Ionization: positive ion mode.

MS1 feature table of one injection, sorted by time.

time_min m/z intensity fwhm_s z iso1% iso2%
14.26 646.406 4.4e1 5 - - -
14.27 469.281 1.1e2 8 1 24 -
14.27 529.391 7.1e1 10 - - -
14.27 587.414 6.4e1 8 - - -
14.27 647.393 4.2e1 8 - - -
14.27 641.444 4.1e1 5 - - -
14.27 415.256 4.0e1 6 - - -
14.27 987.605 3.1e1 13 - - -
14.27 139.989 4.5e1 28 - - -
14.27 530.387 3.3e1 8 - - -
14.27 328.263 3.1e1 3 - - -
14.28 655.440 6.8e1 4 - - -
14.28 890.526 5.1e1 3 - - -
14.28 881.418 5.1e1 5 - - -
14.28 623.425 3.9e1 10 - - -
14.28 316.204 3.0e1 6 - - -
14.29 574.402 9.4e1 14 - - -
14.29 689.401 5.4e1 8 - - -
14.29 732.568 4.5e1 11 - - -
14.29 517.363 3.8e1 6 - - -
14.29 588.418 3.8e1 7 - - -
14.30 738.508 7.3e1 8 - - -
14.30 752.511 5.9e1 4 - - -
14.30 382.247 5.1e1 12 - - -
14.30 514.245 5.0e1 5 2 51 -
14.30 661.432 4.2e1 7 - - -
14.30 762.497 3.5e1 5 - - -
14.31 884.580 6.0e1 10 - - -
14.31 660.426 5.9e1 9 - - -
14.31 502.366 4.6e1 3 - - -
14.31 643.445 4.0e1 6 - - -
14.31 654.423 3.1e1 3 - - -
14.31 316.204 3.0e1 6 - - -
14.32 986.625 3.6e1 3 - - -
14.32 397.239 3.3e1 4 - - -
14.33 140.989 5.6e1 3 - - -
14.33 759.476 5.0e1 7 - - -
14.33 815.452 4.6e1 4 - - -
14.33 795.502 4.4e1 5 - - -
14.33 753.494 4.6e1 7 - - -
